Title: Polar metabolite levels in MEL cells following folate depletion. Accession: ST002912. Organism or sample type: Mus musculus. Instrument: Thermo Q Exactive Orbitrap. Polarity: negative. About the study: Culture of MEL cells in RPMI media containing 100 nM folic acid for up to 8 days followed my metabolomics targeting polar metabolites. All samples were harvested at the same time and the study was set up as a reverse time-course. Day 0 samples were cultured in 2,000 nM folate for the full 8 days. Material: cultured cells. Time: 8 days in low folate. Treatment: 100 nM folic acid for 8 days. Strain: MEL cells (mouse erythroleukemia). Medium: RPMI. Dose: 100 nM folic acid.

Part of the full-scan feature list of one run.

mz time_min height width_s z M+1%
176.029 4.90 3.0e4 25 - -
338.089 4.92 3.5e4 13 - -
395.391 4.92 3.1e4 17 - -
216.088 4.94 5.0e4 41 - -
125.900 4.94 4.9e4 13 - -
213.150 4.94 4.1e4 203 - -
245.078 4.94 3.9e4 49 - -
295.996 4.94 3.9e4 19 - -
134.895 4.94 3.5e4 26 - -
94.951 4.94 3.3e4 14 - -
232.925 4.97 4.1e5 10 - -
120.067 4.97 1.9e5 26 - -
114.936 4.97 1.5e5 29 - -
94.978 4.97 1.0e5 64 - -
344.148 4.97 6.3e4 35 - -
165.069 4.97 5.5e4 14 - -
167.070 4.97 3.2e4 14 - -
180.016 4.97 3.1e4 27 - -
138.056 4.97 3.0e4 27 - -
113.061 4.97 2.9e4 22 - -
226.109 4.97 2.9e4 22 - -
170.044 4.99 3.9e4 17 - -
288.121 4.99 3.5e4 56 - -
181.087 4.99 2.9e4 20 - -
210.114 4.99 2.8e4 20 - -
295.115 4.99 2.8e4 12 - -
160.970 4.99 2.8e4 23 - -
111.045 4.99 2.8e4 28 - -
303.201 5.02 4.0e4 190 - -
373.973 5.02 3.2e4 13 - -
173.119 5.02 2.7e4 6 - -
148.008 5.04 1.6e5 39 - -
116.983 5.04 2.6e4 9 - -
130.051 5.06 3.7e5 48 - -
206.047 5.06 8.7e4 219 - -
168.051 5.06 7.2e4 101 - -
125.901 5.06 6.6e4 39 - -
252.111 5.06 4.1e4 16 - -
145.984 5.06 3.2e4 17 - -
252.074 5.06 2.7e4 26 - -
